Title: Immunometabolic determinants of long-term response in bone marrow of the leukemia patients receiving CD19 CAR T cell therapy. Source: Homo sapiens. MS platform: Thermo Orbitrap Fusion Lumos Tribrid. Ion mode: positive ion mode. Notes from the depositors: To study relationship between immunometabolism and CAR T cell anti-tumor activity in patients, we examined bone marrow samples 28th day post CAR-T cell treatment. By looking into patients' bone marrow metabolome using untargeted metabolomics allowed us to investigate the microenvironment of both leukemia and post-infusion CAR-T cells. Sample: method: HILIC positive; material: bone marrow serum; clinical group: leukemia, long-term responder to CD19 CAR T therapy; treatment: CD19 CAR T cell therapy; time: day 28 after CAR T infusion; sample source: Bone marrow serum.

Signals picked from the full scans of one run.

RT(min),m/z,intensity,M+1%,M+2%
7.47,600.0232,3.9e5,-,-
7.47,422.0324,3.4e5,-,-
7.47,280.1882,2.3e5,-,-
7.47,519.0256,1.5e6,23,-
7.47,332.0323,6.2e5,-,-
7.47,318.0476,5.9e5,-,-
7.47,336.1160,3.2e5,-,-
7.47,72.0808,2.8e5,-,-
7.48,166.0167,1.0e6,-,-
7.48,162.9978,9.5e5,-,-
7.48,477.0720,8.5e5,-,-
7.48,184.9800,6.2e5,-,-
7.48,329.0135,5.0e5,-,-
7.48,266.9832,4.6e5,-,-
7.48,76.0757,3.6e5,-,-
7.48,157.0971,1.6e5,-,-
7.49,262.0382,2.9e5,-,-
7.49,348.9861,2.8e5,-,-
7.50,328.9661,1.8e5,-,-
7.51,761.0159,1.2e6,22,-
7.51,374.9626,7.8e5,-,-
7.51,416.1098,7.8e5,-,-
7.51,350.9812,5.0e5,-,-
7.51,179.0792,3.6e5,-,-
7.51,418.9893,2.0e5,-,-
7.51,305.1571,1.8e5,-,-
7.51,721.0016,1.8e5,-,-
7.52,244.9540,1.4e6,-,-
7.52,284.9724,1.3e6,-,-
7.52,292.9599,1.1e6,-,-
7.52,226.9880,6.7e5,-,-
7.52,366.9753,5.7e5,-,-
7.52,408.9602,4.7e5,-,-
7.52,456.9655,4.3e5,-,-
7.52,250.1778,4.0e5,-,-
7.52,277.0895,3.5e5,-,-
7.52,326.9572,3.5e5,-,-
7.52,638.9989,3.0e5,-,-
7.52,165.0134,2.7e5,-,-
7.52,156.0767,1.9e5,-,-
7.52,286.9704,1.8e5,-,-
7.53,114.0662,3.5e5,-,-
7.54,271.0021,1.8e6,-,-
7.54,74.0964,6.6e5,-,-
7.54,246.9510,3.5e5,-,-
7.54,538.9685,3.0e5,-,-
7.54,311.0092,2.7e5,-,-
7.54,245.0997,2.1e5,-,-
7.55,490.9631,3.6e5,-,-
7.55,421.2329,3.1e5,-,-
7.55,322.9704,2.9e5,-,-
7.55,489.2092,1.8e5,-,-
7.55,310.2355,1.7e5,-,-
7.55,271.9730,1.6e5,-,-
7.56,394.0436,1.1e6,-,-
7.56,476.0465,1.0e6,-,-
7.56,230.0377,8.4e5,-,-
7.56,558.0494,5.8e5,-,-
7.56,172.0345,2.5e5,-,-
7.56,200.0407,2.5e5,-,-
7.56,166.0851,2.1e5,-,-
7.57,140.0682,5.6e5,-,-
7.57,408.3084,2.7e5,-,-
7.57,396.0531,2.7e5,-,-
7.58,194.1174,6.0e5,-,-
7.58,104.0706,5.9e5,-,-
7.58,118.0862,5.8e5,-,-
7.58,519.0255,5.5e5,-,-
7.58,81.0447,3.4e5,-,-
7.58,292.0685,3.3e5,-,-
7.58,228.9974,2.5e5,-,-
7.58,478.0558,2.2e5,-,-
7.58,252.1570,1.9e5,-,-
7.59,521.0355,1.3e6,-,-
7.59,437.0232,1.1e6,-,-
7.59,249.0260,8.9e5,-,-
7.59,307.0316,8.0e5,-,-
7.59,166.0166,5.2e5,-,-
7.59,246.9634,2.5e5,-,-
7.59,412.9794,1.7e5,-,-
7.60,266.9832,1.6e6,-,-
7.60,329.0135,1.6e6,-,-
7.60,217.1047,1.5e6,-,-
7.60,357.2611,4.7e5,24,-
7.60,327.2507,4.3e5,24,-
7.61,348.9860,1.0e6,-,-
7.61,430.9889,5.8e5,-,-
7.61,512.9911,2.8e5,-,-
7.61,245.1067,2.5e5,-,-
7.61,328.9667,2.3e5,-,-
7.61,164.0295,1.8e5,-,-
7.61,337.1047,1.7e5,-,-
7.62,679.0131,6.6e5,15,-
7.62,251.1367,6.0e5,-,-
7.62,598.0138,2.5e5,-,-
7.63,128.9535,1.1e6,-,-
7.63,374.9626,5.5e5,-,-
7.63,146.1176,4.1e5,-,-
7.63,349.0919,4.0e5,17,-
7.63,168.0995,3.8e5,-,-
